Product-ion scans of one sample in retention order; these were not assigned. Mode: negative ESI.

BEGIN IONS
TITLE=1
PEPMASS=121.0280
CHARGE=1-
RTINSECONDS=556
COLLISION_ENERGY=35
121.0281 100
65.9971 32
94.0284 7
93.0332 5
94.9918 4
76.0380 1
67.0003 1
79.9557 1
108.0200 1
93.0442 1
54.0424 1
77.0378 1
101.9743 1
55.0661 1
END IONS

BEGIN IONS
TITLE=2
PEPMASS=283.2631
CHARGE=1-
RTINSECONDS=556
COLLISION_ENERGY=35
283.2631 100
256.0370 4
190.0146 1
229.0266 1
135.9435 1
END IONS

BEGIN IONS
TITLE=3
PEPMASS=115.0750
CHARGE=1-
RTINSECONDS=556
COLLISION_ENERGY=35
115.0749 100
71.0487 53
59.0123 10
97.0279 6
72.0440 4
98.0233 4
71.0124 4
74.0233 4
89.0130 4
87.0546 2
74.9923 2
72.0518 2
69.0331 1
73.0391 1
96.9757 1
97.0387 1
END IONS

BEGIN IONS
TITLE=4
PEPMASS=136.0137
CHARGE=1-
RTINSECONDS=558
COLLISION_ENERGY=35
65.9971 100
136.0137 89
65.0131 58
109.9405 28
109.0028 10
93.0080 10
67.0005 2
END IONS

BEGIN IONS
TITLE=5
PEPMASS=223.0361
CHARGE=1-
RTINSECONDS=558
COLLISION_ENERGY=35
180.0301 100
153.0191 36
206.0095 27
223.0364 23
126.0083 7
168.0303 5
196.0249 3
179.0225 2
181.0334 1
END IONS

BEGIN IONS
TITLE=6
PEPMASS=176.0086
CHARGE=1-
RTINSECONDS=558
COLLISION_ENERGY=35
176.0086 100
148.9978 86
90.0082 68
77.0130 68
121.0029 68
149.9818 52
65.9971 51
167.9925 43
121.9869 22
105.0078 19
133.0030 13
133.9977 8
148.0134 7
105.9917 7
78.9574 6
104.0237 5
122.0060 5
106.0032 4
END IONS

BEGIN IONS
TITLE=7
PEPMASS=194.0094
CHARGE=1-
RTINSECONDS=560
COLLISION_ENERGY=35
65.9971 100
194.0094 73
102.0083 50
166.0142 4
142.0030 3
164.0113 2
118.0033 2
128.0112 2
176.9276 1
67.0005 1
124.0143 1
149.9931 1
END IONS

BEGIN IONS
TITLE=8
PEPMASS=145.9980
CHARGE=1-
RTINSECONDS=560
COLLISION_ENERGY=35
65.9971 100
145.9981 46
102.0084 8
67.0004 3
119.0066 2
74.0233 2
61.9870 2
118.0283 1
87.0072 1
59.0124 1
END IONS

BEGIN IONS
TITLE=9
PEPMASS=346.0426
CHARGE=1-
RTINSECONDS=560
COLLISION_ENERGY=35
276.0264 100
206.0095 35
190.0145 20
319.0320 11
286.0110 9
205.0253 7
260.0319 5
180.0301 4
179.0231 2
166.0526 1
135.9436 1
232.0372 1
207.0409 1
102.0089 1
137.9388 1
303.0360 1
END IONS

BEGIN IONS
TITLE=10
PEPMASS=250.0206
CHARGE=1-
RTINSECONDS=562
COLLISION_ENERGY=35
180.0039 100
180.0294 51
109.0029 18
166.0530 14
207.0148 13
93.0079 9
136.9977 7
196.0253 7
136.0137 7
206.0096 6
222.0521 6
207.0413 6
133.9981 5
108.0188 5
168.0301 5
152.0084 4
102.0085 3
178.0140 3
END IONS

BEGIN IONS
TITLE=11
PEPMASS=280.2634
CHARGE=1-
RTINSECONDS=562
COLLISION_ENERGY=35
280.2639 100
58.0284 58
166.0534 14
263.0053 12
185.0093 9
190.0146 8
217.0254 6
202.0145 6
211.0244 5
218.0097 4
210.0048 4
237.0027 4
180.0302 4
199.0250 3
263.2376 3
176.0089 3
65.9970 3
135.9436 3
END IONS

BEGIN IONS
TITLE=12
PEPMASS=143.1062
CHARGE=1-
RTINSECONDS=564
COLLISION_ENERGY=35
143.1062 100
99.0437 12
100.0026 9
99.0801 6
125.0592 4
83.0486 4
89.0130 4
73.0280 4
97.0643 2
59.0123 2
71.0487 2
100.0751 2
115.0384 1
116.0240 1
100.0469 1
110.9385 1
74.0233 1
102.0541 1
END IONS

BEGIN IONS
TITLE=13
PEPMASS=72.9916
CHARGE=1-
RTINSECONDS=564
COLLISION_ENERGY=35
72.9916 100
73.0280 54
END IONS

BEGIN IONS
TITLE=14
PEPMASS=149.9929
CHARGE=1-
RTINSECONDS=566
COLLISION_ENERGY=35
149.9929 100
106.0031 71
121.9981 15
97.9868 5
109.0031 2
65.9972 2
91.8649 1
END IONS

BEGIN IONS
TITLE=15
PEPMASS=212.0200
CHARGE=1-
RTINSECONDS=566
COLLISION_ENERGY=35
185.0091 100
212.0201 47
139.0161 20
169.0141 6
88.0051 6
114.0082 6
118.0033 4
142.0031 4
65.9969 3
145.0141 3
115.0163 3
155.0110 2
186.0122 2
65.0129 2
184.0248 2
141.0193 1
157.9980 1
136.0138 1
END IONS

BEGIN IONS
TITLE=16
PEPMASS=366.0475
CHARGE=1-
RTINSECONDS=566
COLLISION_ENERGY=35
180.0302 100
366.0479 89
295.0474 76
323.0423 27
349.0216 26
322.0587 24
205.0255 18
190.0143 10
246.0523 8
206.0092 8
321.0273 7
268.0367 5
305.0318 5
278.0212 4
165.0191 4
339.0371 4
153.0190 4
324.0257 4
END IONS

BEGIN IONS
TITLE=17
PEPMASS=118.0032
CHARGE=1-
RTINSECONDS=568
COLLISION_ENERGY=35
118.0032 100
65.9971 7
74.0313 1
59.0125 1
73.0280 1
61.0186 1
END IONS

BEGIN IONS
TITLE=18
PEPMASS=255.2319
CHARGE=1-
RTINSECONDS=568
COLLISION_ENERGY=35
255.2319 100
END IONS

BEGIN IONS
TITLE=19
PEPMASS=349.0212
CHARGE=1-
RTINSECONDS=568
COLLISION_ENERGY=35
165.0192 100
349.0201 26
294.0155 23
293.0319 13
321.0263 11
266.0209 11
190.0142 8
157.0141 6
206.0097 4
278.0210 2
279.0290 2
217.0258 2
180.0301 2
241.0261 1
306.0343 1
181.0336 1
102.0087 1
END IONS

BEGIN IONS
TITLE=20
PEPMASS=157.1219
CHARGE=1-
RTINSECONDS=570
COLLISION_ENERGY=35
157.1219 100
102.0083 36
130.0033 9
90.9698 6
113.0595 3
113.0958 2
139.0750 1
97.0644 1
65.0130 1
140.0699 1
74.9920 1
END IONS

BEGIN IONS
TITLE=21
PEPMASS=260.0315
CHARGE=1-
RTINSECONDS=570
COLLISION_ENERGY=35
190.0144 100
217.0256 41
206.0094 3
260.0327 2
END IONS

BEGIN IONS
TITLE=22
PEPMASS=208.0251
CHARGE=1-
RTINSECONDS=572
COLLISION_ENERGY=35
208.0252 100
179.0222 28
153.0191 19
180.0302 19
165.0194 6
126.0083 5
206.0096 3
181.0141 3
190.0147 1
154.0229 1
181.0300 1
END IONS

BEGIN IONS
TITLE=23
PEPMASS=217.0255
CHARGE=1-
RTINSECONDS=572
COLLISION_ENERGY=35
190.0145 100
217.0256 25
191.0184 2
161.9931 2
189.9866 1
END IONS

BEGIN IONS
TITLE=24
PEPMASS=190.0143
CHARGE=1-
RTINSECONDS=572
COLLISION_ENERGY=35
190.0145 100
65.9969 2
136.9977 2
114.0082 2
121.0025 1
164.0090 1
120.0190 1
93.0079 1
148.0506 1
146.0229 1
120.0440 1
END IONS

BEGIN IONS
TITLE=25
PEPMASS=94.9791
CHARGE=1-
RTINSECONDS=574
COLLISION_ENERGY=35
76.9685 100
94.9791 64
77.9680 1
END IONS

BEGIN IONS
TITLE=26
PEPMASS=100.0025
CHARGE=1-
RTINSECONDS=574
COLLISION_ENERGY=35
100.0025 100
72.9916 78
82.0284 4
56.9944 3
60.9917 2
58.0284 2
60.0078 2
59.0124 2
72.0441 1
73.9949 1
END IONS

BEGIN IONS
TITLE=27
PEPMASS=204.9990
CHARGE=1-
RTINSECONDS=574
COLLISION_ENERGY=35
133.9980 100
149.9929 71
177.9883 18
178.0141 17
102.0082 12
161.9930 10
90.0083 10
89.9970 6
117.0079 4
121.9979 4
205.0001 2
65.9970 2
89.0130 2
166.0529 1
77.0130 1
END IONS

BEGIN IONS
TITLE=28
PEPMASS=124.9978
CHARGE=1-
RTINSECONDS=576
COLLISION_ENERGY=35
124.9978 100
81.0079 1
75.8994 1
73.0347 1
END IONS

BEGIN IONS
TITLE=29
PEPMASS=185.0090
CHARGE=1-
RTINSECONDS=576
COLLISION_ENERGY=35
185.0089 100
135.9435 51
157.9981 44
65.0130 35
102.0082 32
114.0082 25
65.9970 17
130.0032 11
141.0190 10
142.0031 8
141.0905 7
157.0140 3
60.9917 3
109.9402 3
89.0129 2
118.0028 2
123.0797 2
90.0080 2
END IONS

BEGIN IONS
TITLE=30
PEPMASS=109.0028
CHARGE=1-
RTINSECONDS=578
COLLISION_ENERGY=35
65.9971 100
65.0131 63
109.0028 18
81.9920 10
64.0052 3
81.0443 3
67.0286 1
66.0334 1
END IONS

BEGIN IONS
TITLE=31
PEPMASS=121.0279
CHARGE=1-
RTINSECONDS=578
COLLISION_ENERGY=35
121.0281 100
65.9971 33
94.0284 7
93.0332 5
94.9916 4
66.0336 1
87.0737 1
67.0004 1
67.0481 1
END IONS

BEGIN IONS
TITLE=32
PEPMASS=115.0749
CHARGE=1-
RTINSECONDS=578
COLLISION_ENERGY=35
115.0749 100
71.0487 50
59.0124 9
97.0279 7
74.0231 4
98.0232 4
72.0440 3
89.0130 3
71.0124 3
74.9922 3
87.0547 2
73.0391 1
72.0520 1
96.9763 1
58.0280 1
END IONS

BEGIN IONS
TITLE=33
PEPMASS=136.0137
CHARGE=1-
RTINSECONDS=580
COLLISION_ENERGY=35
65.9970 100
136.0137 93
65.0130 61
109.9405 29
93.0080 10
109.0028 9
67.0004 1
END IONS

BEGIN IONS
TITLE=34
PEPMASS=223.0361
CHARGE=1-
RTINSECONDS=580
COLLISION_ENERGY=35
180.0302 100
153.0191 39
206.0095 29
223.0364 24
168.0301 7
126.0081 6
179.0222 4
196.0250 4
181.0327 1
END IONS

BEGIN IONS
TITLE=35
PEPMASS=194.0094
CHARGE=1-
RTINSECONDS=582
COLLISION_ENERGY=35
65.9971 100
194.0094 70
102.0083 45
164.0113 3
142.0031 3
166.0150 2
118.0033 2
124.0029 2
67.0004 1
128.0111 1
90.0083 1
176.9283 1
END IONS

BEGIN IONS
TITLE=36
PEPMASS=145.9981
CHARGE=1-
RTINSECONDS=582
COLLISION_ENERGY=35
65.9971 100
145.9982 47
102.0083 9
67.0004 3
119.0067 2
87.0073 2
118.0282 2
118.0034 1
END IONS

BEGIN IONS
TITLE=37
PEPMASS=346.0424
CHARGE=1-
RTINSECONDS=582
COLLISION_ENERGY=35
276.0265 100
206.0095 36
190.0145 23
319.0323 10
205.0255 9
286.0108 7
260.0318 5
180.0302 4
179.0226 2
232.0373 1
135.9435 1
207.0416 1
303.0370 1
166.0530 1
END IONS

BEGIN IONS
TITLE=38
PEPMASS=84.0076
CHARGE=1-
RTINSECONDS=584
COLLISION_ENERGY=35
84.0075 100
68.6756 64
69.4740 61
64.2544 52
52.5564 50
55.8372 43
END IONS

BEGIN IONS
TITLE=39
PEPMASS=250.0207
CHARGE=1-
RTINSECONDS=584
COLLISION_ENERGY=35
180.0038 100
180.0293 47
109.0028 19
166.0530 15
207.0146 12
93.0079 9
136.9976 9
196.0248 7
206.0095 7
108.0188 6
222.0521 6
207.0414 6
136.0137 5
133.9979 5
152.0088 3
102.0084 3
168.0302 3
179.0209 2
END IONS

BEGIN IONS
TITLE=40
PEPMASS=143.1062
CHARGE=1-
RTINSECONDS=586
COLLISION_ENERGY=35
143.1062 100
99.0436 11
100.0025 8
99.0801 6
125.0592 5
73.0280 5
83.0487 5
89.0129 3
71.0488 3
97.0645 2
116.0238 2
59.0122 1
100.0752 1
115.0385 1
117.0075 1
74.0230 1
85.0282 1
113.0229 1
END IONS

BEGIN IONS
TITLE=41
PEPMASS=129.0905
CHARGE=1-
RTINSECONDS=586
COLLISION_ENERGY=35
129.0907 100
59.0125 17
85.0644 16
88.0389 14
111.0435 13
83.0486 9
57.0331 9
85.0279 5
65.9969 5
112.0387 4
86.0594 3
71.0123 3
58.0283 3
101.0702 2
87.0545 2
111.9385 2
102.0079 1
119.9296 1
END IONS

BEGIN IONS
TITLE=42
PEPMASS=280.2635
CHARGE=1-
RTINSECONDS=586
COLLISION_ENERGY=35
280.2639 100
58.0284 50
166.0533 13
185.0090 12
190.0150 9
217.0264 7
237.0035 7
200.0085 7
218.0099 5
202.0140 4
182.0099 4
209.0240 4
238.0354 4
263.0049 3
135.9438 3
140.8175 3
128.9469 3
253.0078 3
END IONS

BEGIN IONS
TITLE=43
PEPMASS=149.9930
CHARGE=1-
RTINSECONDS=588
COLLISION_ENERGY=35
149.9929 100
106.0032 69
121.9982 14
97.9868 4
65.9970 3
133.9980 2
END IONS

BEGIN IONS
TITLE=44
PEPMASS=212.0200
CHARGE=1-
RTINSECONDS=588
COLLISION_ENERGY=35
185.0091 100
212.0201 46
139.0161 20
169.0141 7
114.0082 6
88.0051 5
118.0032 4
142.0029 4
65.9970 4
145.0141 3
115.0161 3
65.0130 2
186.0127 2
155.0112 2
184.0257 1
136.0135 1
END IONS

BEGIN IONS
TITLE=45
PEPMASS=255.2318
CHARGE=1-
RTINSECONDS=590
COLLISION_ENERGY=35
255.2320 100
255.2866 1
END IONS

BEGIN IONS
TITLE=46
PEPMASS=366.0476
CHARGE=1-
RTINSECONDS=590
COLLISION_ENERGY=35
180.0302 100
366.0480 92
295.0474 85
323.0421 29
322.0587 28
349.0217 27
205.0255 19
190.0141 11
206.0095 10
246.0524 8
321.0263 8
268.0363 5
324.0261 5
165.0193 4
278.0216 4
179.0221 4
305.0321 4
339.0374 4
END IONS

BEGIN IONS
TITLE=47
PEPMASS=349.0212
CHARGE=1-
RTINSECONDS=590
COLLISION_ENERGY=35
165.0192 100
349.0202 28
294.0155 23
293.0320 13
266.0210 11
321.0261 10
190.0143 8
157.0141 6
206.0096 5
279.0282 2
180.0296 2
241.0258 2
102.0082 1
278.0210 1
181.0331 1
217.0257 1
322.0275 1
END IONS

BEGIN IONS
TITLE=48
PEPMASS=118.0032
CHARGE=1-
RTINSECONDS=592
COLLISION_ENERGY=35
118.0033 100
65.9971 7
74.0313 1
73.0282 1
94.9916 1
93.8884 1
END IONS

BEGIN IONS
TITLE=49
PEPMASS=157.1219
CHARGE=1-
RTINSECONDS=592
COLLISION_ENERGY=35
157.1220 100
102.0083 37
130.0031 10
90.9698 6
113.0593 4
113.0954 2
139.0750 1
113.0195 1
87.0433 1
97.0646 1
74.9922 1
129.0547 1
END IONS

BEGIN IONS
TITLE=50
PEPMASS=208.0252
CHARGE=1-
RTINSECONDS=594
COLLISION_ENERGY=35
208.0252 100
179.0223 28
153.0191 19
180.0302 17
126.0081 5
165.0193 5
181.0141 3
206.0097 3
190.0143 1
114.0083 1
181.0319 1
102.0083 1
END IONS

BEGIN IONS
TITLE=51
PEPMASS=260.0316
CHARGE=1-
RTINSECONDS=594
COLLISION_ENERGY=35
190.0145 100
217.0256 39
206.0095 3
260.0323 2
END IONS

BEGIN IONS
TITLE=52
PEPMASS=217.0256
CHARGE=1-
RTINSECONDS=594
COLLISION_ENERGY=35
190.0145 100
217.0256 25
191.0184 3
161.9931 2
189.9866 1
114.0079 1
END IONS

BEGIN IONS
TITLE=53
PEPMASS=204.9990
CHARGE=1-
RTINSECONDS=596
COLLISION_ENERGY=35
133.9981 100
149.9930 73
178.0142 21
177.9884 20
102.0083 16
161.9931 12
90.0082 10
89.9970 7
117.0078 5
121.9982 4
204.9996 4
65.9970 3
89.0131 2
166.0527 2
161.0176 2
106.0033 2
160.9979 1
135.0017 1
END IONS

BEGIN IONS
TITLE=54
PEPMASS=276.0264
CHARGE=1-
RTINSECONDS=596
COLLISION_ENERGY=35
206.0095 100
190.0144 17
205.0257 16
276.0269 10
180.0304 7
178.0145 4
249.0167 3
102.0082 3
194.0096 3
181.0138 3
233.0205 2
221.0207 2
179.0216 1
232.0369 1
END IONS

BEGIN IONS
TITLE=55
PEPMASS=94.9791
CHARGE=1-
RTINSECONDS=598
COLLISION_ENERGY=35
76.9686 100
94.9791 64
77.9681 2
END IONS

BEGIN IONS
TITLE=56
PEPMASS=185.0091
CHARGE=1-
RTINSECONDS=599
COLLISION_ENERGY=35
185.0091 100
157.9982 52
135.9436 51
65.0131 35
102.0082 33
114.0082 25
65.9971 18
130.0031 12
141.0189 8
142.0030 8
141.0906 7
157.0145 3
109.9404 2
60.9915 2
159.0011 2
142.0226 2
118.0030 2
115.0113 1
END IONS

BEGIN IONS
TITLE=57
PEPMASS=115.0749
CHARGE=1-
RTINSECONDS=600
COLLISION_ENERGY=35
115.0749 100
71.0488 46
59.0124 9
97.0281 5
89.0131 3
74.0233 3
72.0441 3
98.0232 3
71.0123 3
87.0549 3
74.9922 2
72.0522 2
73.0392 2
69.0331 1
97.0391 1
58.0283 1
62.9057 1
END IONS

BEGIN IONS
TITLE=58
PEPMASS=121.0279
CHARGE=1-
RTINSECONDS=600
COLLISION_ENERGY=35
121.0281 100
65.9971 31
94.0285 7
94.9918 4
93.0331 4
66.0333 1
76.0378 1
115.8865 1
79.9558 1
86.0913 1
54.9575 1
END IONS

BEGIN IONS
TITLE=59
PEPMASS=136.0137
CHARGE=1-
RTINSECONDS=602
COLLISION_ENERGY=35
136.0137 100
65.9970 99
65.0130 60
109.9405 28
93.0080 12
109.0027 9
67.0004 1
END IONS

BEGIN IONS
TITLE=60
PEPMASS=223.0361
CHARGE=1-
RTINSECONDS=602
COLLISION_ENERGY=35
180.0301 100
153.0191 36
206.0095 28
223.0363 23
126.0082 7
168.0301 6
196.0249 3
179.0224 3
181.0331 2
END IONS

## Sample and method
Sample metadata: blank or medium control
